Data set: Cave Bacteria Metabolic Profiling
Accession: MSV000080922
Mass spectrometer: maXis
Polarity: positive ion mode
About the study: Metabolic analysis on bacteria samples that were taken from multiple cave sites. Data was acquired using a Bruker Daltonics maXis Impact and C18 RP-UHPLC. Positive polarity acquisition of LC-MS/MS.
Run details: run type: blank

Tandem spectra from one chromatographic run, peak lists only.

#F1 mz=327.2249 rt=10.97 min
Major: m/z 327.2247
Minor: m/z 118.9639	161.0402	192.8721	194.8909	199.1231	202.8647	212.8738	215.8875	217.8811	230.8672	238.8749	239.8739	243.8835	245.8779	246.8752	256.2608	325.2119

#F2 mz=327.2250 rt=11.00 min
Major: m/z 327.2247
Moderate: m/z 233.8962	325.2088
Minor: m/z 115.9598	116.9675	117.9558	192.8680	210.8826	215.8867	217.8880	220.8643	222.8618	228.8946	230.8751	238.8731	243.8805	251.9055	258.8748

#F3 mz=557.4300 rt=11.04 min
Major: m/z 557.4301
Minor: m/z 97.0982	126.1633	128.0929	163.1150	220.0867	229.0493	255.0573	286.9849	317.1029	365.2964	379.1360	385.2915	429.1624	510.4821	515.4614	532.5604	555.8790

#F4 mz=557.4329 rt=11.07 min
Major: m/z 557.4333
Minor: m/z 89.0610	93.0708	118.9899	133.1086	158.9583	186.9074	228.2440	239.1799	267.2245	277.9787	338.3457	341.2366	353.0877	444.3499	534.4665	555.1910	555.4467

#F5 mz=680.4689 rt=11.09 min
Major: m/z 495.2617	551.3244	607.3846
Moderate: m/z 190.9041	317.2057	327.2262	439.1978	496.2726	511.3901	552.3272	608.3840	663.4445	664.4489	677.5103	677.5511	678.4390
Minor: m/z 180.8669	375.7303

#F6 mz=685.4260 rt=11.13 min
Major: m/z 685.4254
Minor: m/z 177.0906	193.0466	242.1057	275.0728	283.2827	286.8805	345.1725	351.2500	387.2643	417.2346	453.2342	546.4896	669.4753	678.5107	682.4670	683.4946	683.5482

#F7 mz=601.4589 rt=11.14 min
Major: m/z 601.4540
Minor: m/z 90.9770	124.0865	176.0104	280.2297	295.0892	327.2278	331.2601	395.0007	427.1588	437.2013	443.2646	471.1346	473.1398	541.3947	553.4725	599.4583	599.5336

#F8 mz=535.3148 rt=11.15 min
Major: m/z 535.3155
Moderate: m/z 158.9572	363.7905	381.7918	415.7945	426.7988
Minor: m/z 187.0212	267.9492	282.2866	316.7984	318.7871	322.9665	401.0841	423.3308	452.0839	471.7903	531.4644	532.5510

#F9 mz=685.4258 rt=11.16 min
Major: m/z 685.4255
Minor: m/z 125.1271	151.0127	283.0852	301.2121	353.2663	355.9764	376.2501	384.2035	501.2276	501.3033	553.3324	614.7656	615.4805	619.5011	682.4152	683.5625	683.5976

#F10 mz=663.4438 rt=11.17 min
Major: m/z 495.2586	551.3181	607.3851
Moderate: m/z 121.1000	439.1968	440.2066	496.2590	552.3259	608.3833	661.5258	663.4439
Minor: m/z 329.2299	360.1552	427.1632	552.2646	553.3371	661.4548	661.4720

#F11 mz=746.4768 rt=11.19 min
Major: m/z 495.2597	551.3155	607.3795	663.4446
Moderate: m/z 552.3206	608.3774	664.4514
Minor: m/z 84.0428	161.1153	438.8307	496.2607	553.3284	685.4159	686.4254	702.4466	709.3694	743.5015	744.4923

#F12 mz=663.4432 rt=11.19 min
Major: m/z 495.2561	551.3221
Moderate: m/z 439.2004	496.2561	552.3170	607.3747	608.3848	663.4481
Minor: m/z 121.0631	158.9628	163.1096	355.1664	392.4640	395.3993	481.4188	661.4307	661.4521	661.4651

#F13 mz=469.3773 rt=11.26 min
Major: m/z 469.3774
Minor: m/z 135.0621	143.0187	153.0490	187.0017	198.9959	203.0287	205.7910	217.0416	221.0868	246.1799	247.1852	255.0724	295.0884	304.2515	382.2375	466.5216	467.2279

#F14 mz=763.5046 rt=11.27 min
Major: m/z 101.0692
Moderate: m/z 102.1253	163.0028	663.4435
Minor: m/z 90.9729	98.0659	99.0776	100.0939	102.0725	197.0101	270.0186	273.1436	305.2369	609.2420	752.1147	760.5660	761.5715	763.5150

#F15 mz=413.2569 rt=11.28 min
Major: m/z 87.0536	131.0884	136.0202	149.0548	191.0215	231.0293	232.1727	243.0927	244.9837	255.0534	327.2249	344.2232	370.1476	370.1973	370.3159	384.3145	410.4684	411.4677

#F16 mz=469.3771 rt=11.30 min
Major: m/z 469.3776
Minor: m/z 108.0909	158.9726	172.9928	177.9826	191.0599	195.0674	201.0160	205.1641	215.0110	316.7903	368.9094	377.2522	390.9448	397.2030	450.2036	466.5273	467.5268

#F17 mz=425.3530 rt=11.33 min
Major: m/z 425.3532
Minor: m/z 139.0131	142.9970	149.1009	153.0195	158.9904	167.0323	174.9882	185.0092	187.0186	225.0930	237.1083	257.0954	273.1271	297.1327	341.2062	383.1590	423.1946

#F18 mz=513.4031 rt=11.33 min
Major: m/z 513.4054
Moderate: m/z 256.2569
Minor: m/z 163.1398	200.2400	226.8966	231.0594	257.2580	274.2708	283.2600	319.2185	343.2171	344.2157	345.2050	361.7781	412.2583	426.7965	471.3875	511.3971

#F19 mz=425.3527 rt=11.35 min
Major: m/z 425.3531
Minor: m/z 115.9689	119.0870	144.9937	147.0137	167.0424	170.9909	172.9851	174.9866	176.9818	185.0119	193.0986	195.0425	201.0059	203.0174	225.0173	240.9713	353.6729

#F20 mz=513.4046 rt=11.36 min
Major: m/z 513.4034
Minor: m/z 104.9705	143.9425	185.0092	187.0061	189.0022	199.0212	256.2617	257.2613	274.2667	283.2574	284.2711	291.0968	297.1682	318.7855	332.8168	341.2021	445.1100

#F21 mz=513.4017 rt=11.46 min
Major: m/z 513.4030
Minor: m/z 135.1174	151.0088	192.0860	221.1870	256.2571	257.1271	257.2643	259.2286	283.2723	287.2667	319.8009	353.0671	379.1538	467.1758	471.7885	479.3091	511.4326

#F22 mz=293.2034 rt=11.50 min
Major: m/z 115.9624	117.9571
Moderate: m/z 133.9745	229.9506
Minor: m/z 76.9321	107.0517	116.9679	117.8600	119.9526	135.9675	156.9903	192.1409	195.0948	205.1524	211.9398	222.1813	239.8982	247.2034

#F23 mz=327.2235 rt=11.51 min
Major: m/z 327.2234
Moderate: m/z 215.8858	233.8981
Minor: m/z 115.9620	116.9697	118.9665	192.8727	210.8811	217.8829	220.8705	228.8909	232.8536	235.8891	238.8707	243.8817	245.8763	261.8909	325.2079

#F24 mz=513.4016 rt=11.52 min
Major: m/z 513.4037
Moderate: m/z 256.2599
Minor: m/z 113.0651	185.0142	185.9780	231.0107	237.1629	246.1794	259.2700	302.2086	302.9901	325.2265	363.7770	379.2702	379.7653	385.1570	425.1753	511.4458

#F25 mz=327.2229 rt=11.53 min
Major: m/z 327.2236
Minor: m/z 115.9612	174.8550	192.8693	193.8695	194.8663	210.8843	215.8858	216.8867	220.8648	228.8877	230.8599	233.8963	235.8904	240.8693	245.8727	258.8796	325.2074

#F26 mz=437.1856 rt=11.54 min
Major: m/z 437.1835
Moderate: m/z 331.1716
Minor: m/z 114.0925	160.9911	174.9902	183.0456	185.0048	192.0028	199.0263	212.2361	243.0859	271.3050	301.1397	325.2049	346.1908	351.1823	353.0517	373.2277

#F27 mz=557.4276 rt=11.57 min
Major: m/z 557.4275
Minor: m/z 195.0004	210.0785	211.0881	238.1158	269.1824	293.1447	301.2073	315.1891	355.2176	359.2148	532.3282	554.3447	554.5190	555.4615	555.5235	555.5539	555.8386

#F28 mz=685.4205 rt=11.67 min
Major: m/z 685.4211
Minor: m/z 220.0940	299.0477	315.2204	327.2104	343.1385	343.2154	349.2185	351.2272	355.0576	355.1833	355.9967	373.2216	405.3643	414.1114	642.5349	675.3722	682.5540

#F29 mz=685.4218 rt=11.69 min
Major: m/z 685.4214
Minor: m/z 167.0597	225.2222	327.2257	340.1002	343.2127	357.1528	357.1866	365.1230	385.2617	401.1293	417.2036	463.3545	525.2017	530.5496	596.2250	683.3633	683.5692

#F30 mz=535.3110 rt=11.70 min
Major: m/z 535.3132
Moderate: m/z 282.2734	426.7894
Minor: m/z 200.8671	225.0463	253.0407	255.0588	256.2570	261.0490	263.1600	318.7863	319.7752	336.7961	341.3808	343.2176	357.2956	533.3265	533.3721
